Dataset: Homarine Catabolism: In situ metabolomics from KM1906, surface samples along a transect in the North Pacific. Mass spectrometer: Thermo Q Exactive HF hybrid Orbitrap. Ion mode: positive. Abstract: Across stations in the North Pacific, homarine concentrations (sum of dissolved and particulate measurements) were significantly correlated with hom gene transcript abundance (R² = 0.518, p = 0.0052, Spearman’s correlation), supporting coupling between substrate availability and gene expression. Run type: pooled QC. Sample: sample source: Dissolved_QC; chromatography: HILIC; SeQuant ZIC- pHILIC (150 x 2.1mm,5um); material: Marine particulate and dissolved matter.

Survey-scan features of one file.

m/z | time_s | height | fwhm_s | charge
367.095 | 448 | 3.1e5 | 4 | -
309.041 | 448 | 2.0e5 | 4 | -
96.045 | 448 | 2.0e5 | 5 | -
100.113 | 449 | 1.4e5 | 114 | -
118.087 | 452 | 8.2e7 | 22 | 1
62.061 | 452 | 6.1e5 | 70 | -
119.084 | 452 | 3.5e5 | 22 | -
124.100 | 453 | 9.7e6 | 22 | -
123.097 | 454 | 2.3e5 | 21 | -
118.066 | 456 | 1.5e6 | 17 | 1
133.099 | 456 | 2.8e5 | 22 | -
272.970 | 456 | 1.6e5 | 541 | -
171.113 | 458 | 8.8e5 | 253 | -
190.050 | 459 | 2.2e5 | 21 | 1
218.970 | 459 | 1.6e5 | 19 | -
100.076 | 465 | 2.1e5 | 166 | -
139.143 | 474 | 1.5e5 | 25 | -
146.081 | 475 | 1.0e5 | 22 | -
140.034 | 479 | 3.8e5 | 21 | -
208.116 | 481 | 1.5e5 | 20 | -
191.090 | 481 | 1.3e5 | 16 | -
132.102 | 482 | 1.2e5 | 44 | -
138.055 | 484 | 7.2e5 | 20 | 1
111.092 | 484 | 3.1e5 | 8 | -
111.092 | 493 | 2.8e5 | 5 | -
111.092 | 496 | 2.7e5 | 4 | -
163.050 | 496 | 1.8e5 | 21 | 1
190.050 | 499 | 2.9e5 | 20 | 1
177.036 | 501 | 5.4e5 | 24 | 1
162.113 | 505 | 2.1e5 | 20 | 1
200.112 | 505 | 1.7e5 | 21 | -
155.054 | 509 | 3.4e6 | 21 | 1
122.082 | 509 | 1.8e6 | 20 | -
124.898 | 509 | 2.2e5 | 15 | -
126.896 | 510 | 2.2e5 | 21 | -
139.050 | 513 | 1.9e5 | 13 | 1
236.150 | 516 | 2.1e5 | 19 | -
121.032 | 517 | 1.1e6 | 20 | -
124.898 | 517 | 1.7e5 | 11 | -
112.062 | 521 | 1.6e5 | 15 | -
100.076 | 522 | 2.0e5 | 54 | -
106.087 | 523 | 1.8e5 | 42 | -
140.034 | 524 | 2.9e5 | 21 | -
125.071 | 524 | 1.8e5 | 57 | -
181.012 | 525 | 4.4e5 | 4 | -
111.092 | 525 | 3.9e5 | 29 | -
367.095 | 525 | 3.2e5 | 4 | -
141.074 | 525 | 3.1e5 | 4 | 1
80.132 | 526 | 2.1e5 | 19 | -
98.072 | 526 | 1.6e5 | 119 | -
126.137 | 527 | 7.3e5 | 18 | 1
111.092 | 529 | 2.7e5 | 6 | -
120.066 | 529 | 1.3e5 | 17 | -
119.069 | 532 | 1.8e5 | 63 | -
224.128 | 534 | 3.2e5 | 19 | 1
106.087 | 534 | 2.8e5 | 24 | -
114.092 | 535 | 4.2e5 | 330 | -
154.050 | 535 | 1.1e5 | 21 | -
111.092 | 537 | 2.7e5 | 13 | -
155.082 | 542 | 2.8e5 | 18 | -
234.077 | 543 | 6.4e5 | 220 | -
70.066 | 543 | 2.0e5 | 81 | -
278.903 | 544 | 1.2e5 | 38 | -
190.108 | 547 | 5.6e5 | 171 | -
194.085 | 547 | 3.0e5 | 261 | -
61.040 | 547 | 2.7e5 | 20 | -
102.092 | 547 | 1.3e5 | 67 | -
212.095 | 548 | 4.8e6 | 209 | 1
123.115 | 548 | 4.4e6 | 18 | 1
122.109 | 548 | 1.0e6 | 18 | -
128.954 | 548 | 8.4e5 | 42 | -
116.071 | 548 | 8.1e5 | 19 | 1
194.118 | 548 | 5.2e5 | 24 | 1
138.974 | 548 | 3.4e5 | 18 | -
121.102 | 548 | 2.5e5 | 15 | -
62.983 | 548 | 2.4e5 | 88 | -
113.035 | 548 | 2.2e5 | 17 | -
183.965 | 548 | 1.3e5 | 19 | -
111.092 | 550 | 2.6e5 | 6 | -
64.017 | 550 | 2.6e5 | 70 | -
95.025 | 550 | 2.1e5 | 21 | -
77.110 | 551 | 2.6e5 | 18 | -
86.061 | 552 | 2.3e5 | 173 | 1
111.092 | 554 | 2.6e5 | 11 | -
112.040 | 559 | 3.9e5 | 16 | 1
237.936 | 560 | 1.8e5 | 15 | 1
119.069 | 564 | 1.5e5 | 9 | -
80.949 | 568 | 4.8e5 | 28 | -
292.036 | 569 | 1.1e5 | 29 | -
82.946 | 571 | 1.7e5 | 28 | -
132.102 | 575 | 1.0e6 | 18 | 1
89.035 | 576 | 1.7e5 | 9 | -
189.950 | 578 | 1.7e5 | 18 | -
191.948 | 580 | 1.8e5 | 17 | -
123.041 | 582 | 1.2e5 | 69 | -
367.094 | 584 | 6.2e5 | 4 | -
141.074 | 584 | 4.0e5 | 4 | -
75.056 | 584 | 1.3e5 | 131 | -
104.071 | 588 | 3.3e6 | 228 | -
128.954 | 588 | 9.3e5 | 12 | -
